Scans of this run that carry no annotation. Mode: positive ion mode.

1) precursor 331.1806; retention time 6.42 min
105.0319:328, 119.0465:72, 135.1142:27, 149.0271:31, 149.0567:1000, 150.0593:100, 163.0730:110, 311.1791:22, 331.1809:61

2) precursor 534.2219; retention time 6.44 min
105.0312:86, 113.0576:29, 149.0564:1000, 150.0601:99, 193.0814:106, 351.1366:31

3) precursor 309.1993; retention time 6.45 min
95.0836:24, 105.0314:46, 107.0832:31, 109.0260:21, 123.0415:57, 125.0947:28, 135.0773:31, 149.0566:37, 151.1084:47, 165.0875:1000, 166.0919:99, 179.1029:198, 180.1064:24, 181.1186:27, 193.1178:246, 194.1210:44, 205.1534:20, 245.1866:43, 263.1956:59, 291.1887:68

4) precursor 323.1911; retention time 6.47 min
109.0031:129, 136.9967:1000, 138.0019:39, 155.0065:117, 211.0666:32

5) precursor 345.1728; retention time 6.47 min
105.0312:1000, 106.0354:69, 135.1151:52, 163.0719:883, 164.0757:103, 215.0435:52, 233.0484:102, 289.1103:253, 290.1090:46, 306.2733:43, 307.2758:71, 345.1725:853

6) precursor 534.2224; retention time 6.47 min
105.0318:90, 113.0560:20, 149.0565:1000, 150.0602:98, 193.0811:104, 347.1010:24, 351.1341:27

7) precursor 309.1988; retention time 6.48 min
79.0532:27, 81.0687:49, 95.0848:34, 105.0312:30, 107.0853:32, 123.0408:52, 131.0846:31, 135.0774:30, 145.0989:26, 149.0575:46, 149.0932:35, 150.0621:31, 151.1103:34, 163.0700:28, 165.0873:1000, 166.0906:108, 177.1218:47, 179.1024:253, 179.1414:36, 180.1054:37, 181.1188:35, 192.1355:30, 193.1168:162, 245.1868:63, 247.1987:36, 263.1946:36, 291.1879:44, 291.2773:46

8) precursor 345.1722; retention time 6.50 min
105.0315:1000, 106.0359:57, 147.1116:59, 163.0710:927, 164.0747:127, 233.0452:53, 289.1120:137, 343.1711:55, 345.1735:322

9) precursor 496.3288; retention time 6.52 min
86.0954:48, 104.1050:226, 124.9972:61, 184.0689:1000, 185.0725:71, 258.1026:26, 313.2669:44, 478.3199:30, 496.3287:171

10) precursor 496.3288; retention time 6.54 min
86.0956:53, 104.1049:248, 124.9974:63, 184.0688:1000, 185.0719:82, 258.1051:25, 313.2662:54, 478.3193:26, 496.3285:141

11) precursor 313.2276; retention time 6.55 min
105.0314:404, 125.0568:43, 149.0566:1000, 150.0594:64, 313.2271:209

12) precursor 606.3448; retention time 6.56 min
106.0631:517, 128.0492:167, 160.0387:226, 163.0724:103, 174.0545:609, 175.0585:100, 175.0822:105, 191.0797:250, 201.0624:114, 227.1209:159, 235.0692:117, 259.0666:294, 261.1042:1000, 262.1071:148, 307.1013:138, 324.1310:209, 327.1760:120, 329.1923:150, 333.0837:366, 335.1857:153, 337.0967:490, 337.2256:176, 345.1884:241, 353.1867:121, 365.1289:1000, 366.1303:213, 603.3691:131, 604.3737:111

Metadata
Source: Homo sapiens
Acquired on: maXis
Preparation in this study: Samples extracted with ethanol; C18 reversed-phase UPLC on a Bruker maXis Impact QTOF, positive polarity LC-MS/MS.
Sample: material: feces; clinical group: healthy late preterm infant; method: C18 RP-UPLC maXis Impact positive mode
